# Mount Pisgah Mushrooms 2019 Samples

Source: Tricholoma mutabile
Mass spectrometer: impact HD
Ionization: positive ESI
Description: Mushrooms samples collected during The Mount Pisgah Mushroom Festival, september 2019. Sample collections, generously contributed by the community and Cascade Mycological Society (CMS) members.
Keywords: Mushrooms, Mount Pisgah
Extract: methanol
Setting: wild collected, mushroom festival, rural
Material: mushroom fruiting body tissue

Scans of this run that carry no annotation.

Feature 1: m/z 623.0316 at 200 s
#1 (393.9628, 18)
#2 (413.9692, 9)
#3 (415.9647, 9)
#4 (455.9819, 18)
#5 (475.9890, 15)
#6 (477.9854, 34)
#7 (540.0041, 86)
#8 (541.0085, 9)
#9 (558.0148, 26)
#10 (623.0316, 100)

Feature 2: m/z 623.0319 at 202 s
#1 (331.9439, 11)
#2 (393.9632, 21)
#3 (415.9646, 12)
#4 (455.9821, 17)
#5 (475.9892, 18)
#6 (477.9857, 35)
#7 (540.0034, 89)
#8 (541.0062, 10)
#9 (558.0143, 28)
#10 (623.0323, 100)

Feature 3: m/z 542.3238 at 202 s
#1 (127.0067, 27)
#2 (145.0200, 10)
#3 (185.0781, 77)
#4 (186.0852, 18)
#5 (311.1876, 7)
#6 (403.2329, 6)
#7 (421.2465, 16)
#8 (498.3322, 100)
#9 (499.3346, 34)
#10 (500.3293, 7)

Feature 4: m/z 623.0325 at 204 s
#1 (351.9514, 9)
#2 (393.9640, 18)
#3 (413.9690, 12)
#4 (415.9674, 9)
#5 (455.9817, 18)
#6 (475.9880, 17)
#7 (477.9854, 29)
#8 (540.0040, 83)
#9 (558.0155, 31)
#10 (623.0317, 100)

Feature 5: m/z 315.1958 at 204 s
#1 (128.1173, 11)
#2 (144.0570, 100)
#3 (160.0530, 25)
#4 (168.0606, 16)
#5 (169.0665, 11)
#6 (170.0743, 13)
#7 (184.0923, 12)
#8 (186.0719, 14)
#9 (286.1664, 39)
#10 (298.1670, 57)

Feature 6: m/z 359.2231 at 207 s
#1 (117.0435, 3)
#2 (144.0571, 100)
#3 (145.0609, 11)
#4 (182.1333, 3)
#5 (210.1308, 12)
#6 (211.1329, 2)
#7 (228.1409, 8)
#8 (253.1585, 2)
#9 (281.1533, 4)
#10 (299.1633, 6)

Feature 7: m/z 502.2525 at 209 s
#1 (312.2203, 5)
#2 (330.2310, 22)
#3 (331.2330, 8)
#4 (348.2433, 100)
#5 (349.2474, 22)
#6 (350.2586, 3)
#7 (410.1998, 8)
#8 (411.2079, 3)
#9 (428.2117, 10)
#10 (502.2510, 21)

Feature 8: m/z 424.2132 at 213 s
#1 (144.0575, 3)
#2 (152.0342, 17)
#3 (153.0235, 1)
#4 (164.0374, 1)
#5 (190.0526, 8)
#6 (248.1352, 87)
#7 (249.1380, 17)
#8 (274.1508, 6)
#9 (292.1638, 100)
#10 (293.1664, 14)

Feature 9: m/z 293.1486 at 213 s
#1 (67.0235, 2)
#2 (81.0393, 3)
#3 (110.0077, 15)
#4 (135.9895, 21)
#5 (153.0182, 100)
#6 (154.0013, 11)
#7 (154.0208, 5)
#8 (248.1358, 2)
#9 (274.2029, 5)
#10 (293.1464, 7)

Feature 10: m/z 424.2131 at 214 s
#1 (120.0559, 8)
#2 (144.0590, 10)
#3 (152.0313, 12)
#4 (190.0544, 8)
#5 (247.0707, 13)
#6 (248.1353, 100)
#7 (249.1379, 24)
#8 (253.0629, 9)
#9 (292.1636, 80)
#10 (293.1655, 12)

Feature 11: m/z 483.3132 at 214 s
#1 (107.0206, 14)
#2 (175.0983, 29)
#3 (217.0624, 18)
#4 (318.1938, 11)
#5 (336.2021, 20)
#6 (466.2615, 33)
#7 (467.2566, 12)
#8 (480.2990, 16)
#9 (481.2734, 19)
#10 (483.3111, 100)

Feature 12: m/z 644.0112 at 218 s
#1 (86.0657, 7)
#2 (132.0798, 8)
#3 (175.0962, 9)
#4 (346.0536, 7)
#5 (481.3064, 11)
#6 (624.3679, 10)
#7 (641.3738, 7)
#8 (642.2783, 11)
#9 (642.3617, 100)
#10 (644.0092, 22)
